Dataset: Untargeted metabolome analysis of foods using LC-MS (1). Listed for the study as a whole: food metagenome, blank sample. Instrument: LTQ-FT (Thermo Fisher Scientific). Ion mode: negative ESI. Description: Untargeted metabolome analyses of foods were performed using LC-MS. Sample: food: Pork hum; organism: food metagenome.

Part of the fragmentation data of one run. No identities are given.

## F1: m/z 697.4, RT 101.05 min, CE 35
>33% | 295.3	448.1	651.4	661.3	679.4
8-33% | 277.4	293.6	301.2	313.5	315.2	327.4	333.4	371.5	389.7	401.2	425.7	436.0	445.4	459.3	475.6	493.3	532.5	555.4	559.6	573.3	595.6	597.5	604.6	621.3	635.8	639.5	643.2	643.8	653.5	659.1	680.0

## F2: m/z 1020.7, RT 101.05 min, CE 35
>33% | 1002.7	1003.6
8-33% | 339.3	678.6	679.6	984.6	985.7
<8% | 323.3	340.3	452.4	453.5	665.5	666.6	776.6	777.6	793.9	794.5	795.4	845.6	846.7	940.8

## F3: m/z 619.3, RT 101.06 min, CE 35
>33% | 303.3	315.0	439.3
8-33% | 241.0	259.2	436.4
<8% | 205.3	222.9	283.2	293.4	299.0	333.1	383.4	390.5	406.8	429.8	437.3	457.4	490.4	493.1	501.4	503.5	521.5	529.4	539.7	550.8	553.2	564.7	565.6	574.5	575.8	581.7	582.4	583.5	600.7	601.6

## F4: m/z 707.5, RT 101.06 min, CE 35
>33% | 295.3	309.1	576.5	653.5	660.7	661.4	688.8
8-33% | 275.3	289.2	297.5	298.4	299.4	369.0	383.3	465.6	468.2	577.6	587.5	625.3	633.8	643.7	646.9	648.0	648.9	649.5	651.8	663.3	669.4	671.5	689.7
<8% | 277.2	291.2	311.6	320.4	575.5	642.2

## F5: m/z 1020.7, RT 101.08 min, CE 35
>33% | 1002.6
8-33% | 678.6	984.6
<8% | 339.4	452.4	665.5	683.6	776.7	794.5	845.6

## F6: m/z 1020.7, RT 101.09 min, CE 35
>33% | 1002.6	1003.6
8-33% | 678.6	984.7	985.7
<8% | 321.3	323.2	339.3	340.2	436.5	452.4	453.4	665.5	666.6	679.6	776.5	777.5	794.5	795.6	845.6	846.6	889.5

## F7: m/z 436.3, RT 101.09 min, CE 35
>33% | 196.0
8-33% | 239.2
<8% | 140.0	153.0	375.3	377.3	391.4	392.4	393.4	417.4	418.5

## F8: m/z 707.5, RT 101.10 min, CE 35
>33% | 295.3	299.3	309.3	576.6	587.5	653.4	660.7	661.4	671.5
8-33% | 277.2	291.3	293.2	297.3	298.3	311.1	353.2	369.1	394.4	450.4	545.7	569.5	575.8	577.5	609.6	644.7	663.6	670.8	688.8
<8% | 255.2	312.4	367.1	375.4	431.1	649.6	652.0	689.7

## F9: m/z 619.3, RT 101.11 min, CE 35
>33% | 303.3	315.1	439.3
8-33% | 241.1	436.3	601.6
<8% | 205.3	222.9	256.9	259.3	260.3	294.8	297.3	304.2	306.9	333.0	354.3	355.4	364.4	390.4	400.3	434.4	437.3	447.5	489.7	517.3	518.1	547.0	550.6	557.9	560.4	565.4	573.3	575.5	582.6	583.3

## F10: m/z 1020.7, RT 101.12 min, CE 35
>33% | 1002.6	1003.6
8-33% | 339.3	678.6	679.6	984.7	985.7
<8% | 321.4	323.2	340.3	418.5	436.5	452.4	453.3	665.7	666.7	683.6	776.5	777.4	794.6	795.6	845.7	889.5	959.0

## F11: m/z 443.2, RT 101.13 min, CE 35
>33% | 353.4	387.3	425.4
8-33% | 335.4	337.3	355.2	368.5	388.4	389.3	398.2	399.6	407.3	415.6	424.8
<8% | 131.0	155.1	253.1	259.4	267.1	274.5	293.2	321.4	327.3	334.7	339.4	351.3	352.4	357.3	367.5	369.4	383.3	405.3	406.3	411.2	413.3	414.6

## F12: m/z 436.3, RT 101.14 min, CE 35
>33% | 196.0
8-33% | 239.3	393.3	417.4
<8% | 139.9	152.9	375.4	377.4	378.3	389.4	391.4	418.5

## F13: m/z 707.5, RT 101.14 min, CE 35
>33% | 295.3	309.3	653.3	661.4
8-33% | 297.4	298.3	299.2	320.5	368.8	369.4	382.3	383.0	575.8	576.6	578.7	587.6	670.5	671.3	688.9	689.8
<8% | 264.6	275.2	291.1	293.3	325.6	393.2	449.4	450.4	577.5	586.9	627.4	647.7	649.5	651.9	660.2	663.7

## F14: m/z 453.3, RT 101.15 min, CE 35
>33% | 407.3
<8% | 391.4	409.5	434.6	435.3

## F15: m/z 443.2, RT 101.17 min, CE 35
>33% | 335.4	353.4	387.4	407.3
8-33% | 259.3	321.4	337.3	339.3	355.5	388.6	389.5	397.1	398.6	399.6	400.5	424.7	425.4
<8% | 131.0	182.9	185.1	199.0	237.1	251.4	255.5	270.3	285.2	293.1	299.2	313.1	324.0	341.3	369.6	371.9	380.7	422.6	437.0

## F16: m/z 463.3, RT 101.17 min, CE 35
>33% | 445.4	446.4	447.4	448.4
8-33% | 196.2	209.0	401.3	403.4	419.5
<8% | 152.9	195.5	197.3	200.2	227.2	255.3	261.2	265.4	295.2	305.4	331.3	339.3	347.4	358.5	371.5	375.5	383.3	387.4	398.6	402.4	405.3	408.7	417.5	427.4	435.3	453.0	463.5

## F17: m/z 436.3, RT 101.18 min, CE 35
>33% | 196.0
8-33% | 239.3
<8% | 140.0	152.9	377.4	391.4	393.2	417.4	418.4

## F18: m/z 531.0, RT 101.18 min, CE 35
>33% | 281.1	331.0	333.4	480.4
8-33% | 219.0	269.0	305.3	306.3	334.4	381.1	476.4	494.0	513.6
<8% | 168.8	183.2	196.1	230.9	282.1	291.2	319.1	332.2	383.4	417.2	442.5	443.3	462.4	470.2	472.5	473.2	477.4	479.4	481.3	484.9	486.9	495.3	512.5

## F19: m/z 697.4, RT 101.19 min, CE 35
>33% | 295.3	343.9	436.3	461.5	652.7	653.5	662.3	678.9	679.6	683.8
8-33% | 293.2	294.4	296.4	313.2	319.4	327.3	346.3	365.5	367.6	439.3	447.6	477.5	524.7	549.5	581.8	598.2	599.4	623.8	624.8	625.4	636.3	637.3	660.9	663.4	669.8	680.6

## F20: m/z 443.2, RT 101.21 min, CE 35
>33% | 353.3	387.5	388.5	399.3	407.2	425.4
8-33% | 235.4	237.1	241.2	259.1	277.2	285.2	335.0	337.4	369.2	384.3	389.4	396.6	409.4	424.4
<8% | 173.8	197.2	199.0	255.2	269.3	271.2	307.3	321.4	355.5	358.6	371.3	383.3	391.5	393.4	398.3	415.2

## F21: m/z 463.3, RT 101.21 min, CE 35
>33% | 445.4	446.4	447.5	448.4
8-33% | 196.1	208.9	401.5	419.4
<8% | 140.0	182.0	207.8	265.1	281.4	293.3	317.3	371.6	375.4	383.5	387.1	389.6	398.7	400.5	402.4	403.5	405.3	407.3	409.2	413.5	417.6	418.4	425.4	427.3	428.3	444.3	455.5	463.4

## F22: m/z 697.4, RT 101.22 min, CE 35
>33% | 295.3	353.4	570.3	610.3	623.7	624.7	639.8	654.6	662.4	679.6	680.7
8-33% | 203.1	257.2	275.1	296.5	307.2	325.1	329.3	372.5	377.4	392.4	395.4	409.6	458.3	464.5	474.6	555.5	560.2	587.3	595.6	597.7	613.5	616.0	636.8	643.8	652.3

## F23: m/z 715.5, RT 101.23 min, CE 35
>33% | 255.3	282.2	295.5	420.4	672.8	673.4	680.7	698.4	699.4	700.6
8-33% | 293.5	297.3	339.3	377.2	401.6	435.5	436.5	463.8	465.6	484.9	503.0	529.4	586.3	604.6	612.5	623.7	644.6	650.9	655.9	659.5	663.5	678.3	679.7	697.2	701.3	715.8

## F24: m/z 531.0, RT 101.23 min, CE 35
>33% | 281.2	331.1	333.3	480.4
8-33% | 305.3	334.4	381.1	462.7	513.3
<8% | 168.9	203.2	214.0	219.0	227.3	247.1	269.2	282.1	283.1	291.7	306.4	310.4	355.2	395.6	408.9	457.3	473.5	476.3	481.3	484.2	486.4	487.2	493.6	494.3	495.2	503.3	512.1

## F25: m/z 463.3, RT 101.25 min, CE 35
>33% | 445.4	447.4	448.5
8-33% | 196.0	401.4	402.5	403.5	446.5
<8% | 196.9	209.1	235.1	265.5	273.1	281.3	311.3	314.4	317.5	335.4	339.2	341.3	371.4	375.4	380.4	383.4	384.3	389.3	405.3	417.5	419.6	426.7	427.4	428.1	433.3	434.5	436.3	444.5

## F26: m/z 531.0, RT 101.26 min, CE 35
>33% | 281.1	333.4	480.4
8-33% | 269.0	305.3	331.0	334.4	381.1	481.5	495.4	512.4	513.6
<8% | 169.0	196.0	219.1	306.4	349.5	371.6	379.4	407.3	451.6	457.4	462.5	463.5	469.3	471.5	473.3	475.3	476.6	477.5	484.2	486.4	487.6	492.4	494.1	515.3

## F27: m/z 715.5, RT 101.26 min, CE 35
>33% | 293.4	367.3	461.1	489.4	571.4	634.9	671.3	673.5	679.9	681.1	698.7	699.6
8-33% | 295.0	340.4	398.6	405.4	406.5	415.4	417.9	420.5	437.5	447.5	449.2	451.5	462.5	547.5	632.6	636.7	655.6	657.2	659.6	672.8	674.3	681.7	689.6	697.2

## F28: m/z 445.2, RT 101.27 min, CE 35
>33% | 277.4	353.3	355.3	383.2	388.3	389.4	401.3	407.3	408.9	409.6	427.1	427.9
8-33% | 188.8	230.8	234.9	237.4	243.4	269.5	299.1	335.4	337.3	339.4	354.2	357.3	358.2	371.3	373.4	381.2	382.4	385.4	387.4	391.4	398.5	400.2	429.4	438.2

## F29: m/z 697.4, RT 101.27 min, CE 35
>33% | 295.2	461.6	623.6	634.9	643.6	660.2	662.3	679.6	680.5	683.7
8-33% | 259.0	279.3	293.2	310.2	313.3	314.1	345.3	412.6	442.3	445.5	467.6	469.5	486.4	495.6	509.6	541.3	563.6	612.5	614.1	621.8	626.6	642.5	652.3	654.5	661.4	663.7

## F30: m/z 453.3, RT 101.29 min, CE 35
>33% | 407.4
<8% | 391.2	409.4	434.7	435.3

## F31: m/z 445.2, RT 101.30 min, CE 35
>33% | 339.3	354.5	355.5	373.9	388.6	389.4	391.5	399.1	400.4	401.5	407.2	408.3	409.5	416.8	426.5
8-33% | 195.1	237.2	243.3	244.3	255.3	273.4	279.3	297.1	299.4	313.5	318.3	335.4	336.1	353.2	365.5	369.5	371.5	372.4	383.2	387.4	390.9

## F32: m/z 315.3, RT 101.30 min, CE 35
>33% | 253.3	297.3
<8% | 269.1	271.2	281.4	299.2

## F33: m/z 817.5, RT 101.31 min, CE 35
>33% | 255.2	329.3	505.5	759.5	799.5
8-33% | 487.3	560.8	561.5	579.5	659.7	757.6	771.5	778.8	781.2
<8% | 248.9	291.1	311.7	397.1	447.0	456.3	465.2	495.6	506.6	513.1	519.2	539.2	598.4	637.4	711.7	717.6	731.3	743.4	764.3	779.9	789.9	797.2

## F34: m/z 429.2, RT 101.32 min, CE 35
>33% | 339.5	341.3	343.3	411.4
8-33% | 164.0	215.2	281.3	307.2	320.4	321.4	323.3	325.5	357.5	371.4	379.3	383.5	384.7	385.5	393.2	395.4	400.5	401.5	409.2	410.7
<8% | 130.9	179.0	289.1	299.4	303.3	349.4	355.5	361.2	367.5	391.3	396.4	413.2

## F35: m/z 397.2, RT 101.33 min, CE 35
>33% | 325.4	343.4	379.2
8-33% | 321.4	333.3	335.4	339.4	351.3	353.3	361.2
<8% | 152.9	195.0	223.3	225.4	237.3	245.1	249.1	251.4	265.3	269.2	279.3	283.0	293.2	310.8	328.4	329.5	337.4	347.2	352.1	355.4	359.0	364.5	369.3	370.1	381.9	393.2

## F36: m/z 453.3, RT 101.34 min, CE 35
>33% | 407.3
<8% | 200.9	395.5	409.0	435.3

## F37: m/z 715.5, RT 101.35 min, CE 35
>33% | 281.4	696.6	697.5
8-33% | 282.3	293.3	294.2	298.4	367.3	376.8	431.2	432.3	433.4	467.4	636.3	649.0	659.5	661.2	671.0	677.2	678.2	679.6	684.1
<8% | 221.1	241.1	253.2	263.1	295.5	366.2	393.6	437.5	491.3	559.6	585.2	653.4	678.8	699.7

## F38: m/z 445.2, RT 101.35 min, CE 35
>33% | 353.2	354.4	377.4	383.6	387.4	388.5	389.5	390.6	400.4	401.3	407.2	409.4	427.5
8-33% | 183.0	253.3	264.4	277.4	278.3	282.4	299.2	304.3	313.4	323.2	332.5	335.4	337.4	355.2	357.8	359.3	370.3	373.0	399.1	403.0	408.4	424.6	441.7

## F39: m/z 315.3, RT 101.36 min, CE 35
>33% | 253.3	297.3
<8% | 271.2	279.2	281.3

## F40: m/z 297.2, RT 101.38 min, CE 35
>33% | 253.2
8-33% | 251.2	279.3
<8% | 183.0	184.1	225.3
